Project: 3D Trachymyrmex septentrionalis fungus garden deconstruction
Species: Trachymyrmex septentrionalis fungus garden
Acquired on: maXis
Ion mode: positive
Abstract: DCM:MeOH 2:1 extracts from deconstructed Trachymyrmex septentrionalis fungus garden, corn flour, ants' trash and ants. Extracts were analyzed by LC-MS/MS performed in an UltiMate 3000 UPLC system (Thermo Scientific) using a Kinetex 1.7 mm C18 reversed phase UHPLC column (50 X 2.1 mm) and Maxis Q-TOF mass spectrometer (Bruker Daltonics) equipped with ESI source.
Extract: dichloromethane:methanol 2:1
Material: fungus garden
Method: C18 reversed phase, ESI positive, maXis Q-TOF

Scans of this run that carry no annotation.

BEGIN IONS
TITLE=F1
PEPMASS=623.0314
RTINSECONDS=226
331.9543 125
393.9703 221
413.9774 173
415.9733 152
455.9874 191
475.9932 226
477.9888 379
540.0056 999
558.0167 355
623.0320 953
END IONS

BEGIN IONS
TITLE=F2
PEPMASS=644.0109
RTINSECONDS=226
101.0757 84
146.0612 82
213.1295 81
518.0056 90
540.0082 95
602.0213 999
603.0259 193
604.0232 97
639.9846 124
644.0096 602
END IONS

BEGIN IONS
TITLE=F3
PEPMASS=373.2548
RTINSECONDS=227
113.0274 29
134.0601 36
143.0884 30
145.0512 32
202.1077 144
237.1066 36
247.9288 30
271.9310 30
287.9724 29
373.2546 999
END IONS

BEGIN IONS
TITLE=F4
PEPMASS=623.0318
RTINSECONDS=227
393.9695 238
413.9775 147
415.9725 132
455.9872 203
475.9938 233
477.9886 408
540.0055 999
541.0078 140
558.0164 334
623.0316 943
END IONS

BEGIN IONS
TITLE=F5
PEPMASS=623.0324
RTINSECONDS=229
393.9705 236
413.9776 138
415.9725 148
455.9865 205
475.9928 228
477.9897 385
540.0062 999
541.0071 128
558.0165 329
623.0311 960
END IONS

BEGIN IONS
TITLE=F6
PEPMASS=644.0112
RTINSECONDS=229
213.1224 144
456.0004 119
457.2741 129
517.9996 102
582.0291 113
602.0286 999
603.0182 113
617.9601 102
639.9633 117
644.0198 585
END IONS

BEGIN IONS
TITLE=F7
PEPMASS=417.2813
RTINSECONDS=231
109.0890 102
138.0610 70
165.1183 84
168.0919 70
186.1074 91
201.1270 86
202.1078 112
273.1464 73
302.1014 92
417.2808 999
END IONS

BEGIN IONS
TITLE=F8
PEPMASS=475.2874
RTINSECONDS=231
168.0622 34
261.1290 157
275.1129 732
276.1114 42
319.1418 57
369.1866 31
399.2726 43
457.2805 581
458.2904 64
475.2887 999
END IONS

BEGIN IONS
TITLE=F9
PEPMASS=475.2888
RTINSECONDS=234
131.0819 34
217.1042 28
261.1260 75
275.1094 543
276.1131 86
399.2635 41
417.2810 62
457.2744 520
458.2859 168
475.2873 999
END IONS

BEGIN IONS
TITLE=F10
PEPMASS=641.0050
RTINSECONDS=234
328.9528 49
455.9803 47
520.0054 58
540.0018 50
582.0164 89
602.0247 999
603.0178 259
622.0449 69
631.0040 53
640.9989 92
END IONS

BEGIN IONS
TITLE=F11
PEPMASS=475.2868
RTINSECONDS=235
261.1313 46
275.1097 999
276.1116 112
417.2823 34
439.2672 249
440.2686 74
457.2754 590
458.2829 123
459.2803 39
475.2870 961
END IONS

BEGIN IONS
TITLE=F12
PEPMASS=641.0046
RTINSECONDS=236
518.0009 54
521.9996 48
539.9984 52
540.9885 59
602.0234 999
603.0292 158
614.5608 45
622.0419 46
638.1880 43
641.0081 104
END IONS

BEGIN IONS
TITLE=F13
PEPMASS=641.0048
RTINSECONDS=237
264.0485 58
267.0867 61
330.0727 88
455.9789 59
540.0210 108
582.0260 112
602.0242 999
603.0256 258
637.9955 70
641.0065 196
END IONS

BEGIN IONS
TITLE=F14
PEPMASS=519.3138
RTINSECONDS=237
185.0996 35
202.1066 49
261.1338 76
305.1552 46
319.1374 583
320.1385 55
462.3151 30
501.3053 390
502.3091 121
519.3136 999
END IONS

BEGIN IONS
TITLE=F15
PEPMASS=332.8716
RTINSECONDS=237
95.0857 145
115.0419 155
123.1158 243
145.0500 366
202.1071 999
216.0909 130
216.1241 646
218.1341 118
227.1387 191
245.1412 132
END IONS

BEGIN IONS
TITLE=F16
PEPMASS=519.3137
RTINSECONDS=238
261.1302 50
319.1369 991
320.1407 117
443.2980 32
461.3100 46
483.2941 212
484.2975 49
501.3004 422
502.3040 116
519.3137 999
END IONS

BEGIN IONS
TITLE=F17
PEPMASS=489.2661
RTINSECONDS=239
111.0842 99
234.1158 56
239.1002 62
258.1102 58
275.1114 905
276.1137 123
431.2651 84
471.2537 163
472.2518 129
489.2697 999
END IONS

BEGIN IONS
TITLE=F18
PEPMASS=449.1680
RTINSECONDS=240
169.1288 84
202.1090 320
216.1201 138
268.0938 90
285.1768 93
297.1771 97
336.0832 999
337.0867 172
447.2315 102
449.1707 191
END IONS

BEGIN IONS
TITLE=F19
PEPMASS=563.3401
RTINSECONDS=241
305.1565 32
363.1609 457
364.1622 59
505.3389 30
527.3183 87
528.3393 28
545.3282 320
546.3307 133
547.3290 27
563.3396 999
END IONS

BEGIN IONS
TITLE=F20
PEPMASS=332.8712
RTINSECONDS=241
102.0955 125
123.1156 203
143.0942 188
145.0506 337
159.0657 313
202.1102 999
203.1114 101
216.1243 644
217.1261 107
284.1902 157
END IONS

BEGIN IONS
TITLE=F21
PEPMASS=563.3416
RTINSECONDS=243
140.0411 61
305.1570 82
363.1589 597
364.1657 109
412.0728 59
487.3105 66
505.3344 83
527.3206 93
545.3244 293
563.3362 999
END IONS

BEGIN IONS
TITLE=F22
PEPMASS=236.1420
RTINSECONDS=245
95.0887 58
98.0193 50
136.0542 226
137.0501 59
138.0486 225
139.0943 67
142.1216 999
143.1266 57
145.0520 98
201.0906 53
END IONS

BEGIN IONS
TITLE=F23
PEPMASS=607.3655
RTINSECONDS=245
213.1328 47
252.1648 31
407.1902 246
408.1887 34
485.2901 27
549.3592 69
569.3533 29
589.3615 189
590.3597 44
607.3627 999
END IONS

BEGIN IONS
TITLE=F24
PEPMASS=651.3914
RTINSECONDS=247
268.0928 60
269.0923 29
451.2117 135
452.2354 32
615.3588 45
615.3886 50
616.3713 30
633.3757 303
634.3803 94
651.3939 999
END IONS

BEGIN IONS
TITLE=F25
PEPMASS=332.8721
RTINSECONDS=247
109.1020 119
123.1187 286
145.0502 334
159.0661 161
202.1078 999
203.1149 166
204.1170 145
216.1248 354
227.1435 270
242.1394 101
END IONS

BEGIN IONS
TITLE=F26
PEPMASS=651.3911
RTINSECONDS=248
148.0407 75
156.0524 58
268.0977 102
293.2062 59
451.2148 305
555.1595 59
602.0363 74
617.3892 52
633.3735 199
651.3912 999
END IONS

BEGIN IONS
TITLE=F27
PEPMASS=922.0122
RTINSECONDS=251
162.0624 63
269.0983 71
280.9149 69
299.1618 64
301.1375 81
305.2088 111
320.1867 73
371.0668 63
622.0330 129
922.0060 999
END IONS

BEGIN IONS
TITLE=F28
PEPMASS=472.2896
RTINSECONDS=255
123.1186 265
159.0649 218
201.1111 152
202.1085 141
216.1226 999
258.1711 644
259.1727 92
275.1103 286
371.2188 180
457.2769 244
END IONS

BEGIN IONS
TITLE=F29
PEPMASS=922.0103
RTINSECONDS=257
169.1397 59
186.0916 97
215.1070 76
233.1530 59
253.1446 65
302.1372 83
303.1545 63
363.1679 60
644.0240 113
922.0182 999
END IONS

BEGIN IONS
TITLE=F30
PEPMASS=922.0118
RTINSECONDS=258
174.0488 66
284.1042 51
349.1820 59
398.1739 54
424.2917 57
550.1873 53
586.0472 61
622.0245 64
801.2913 54
922.0167 999
END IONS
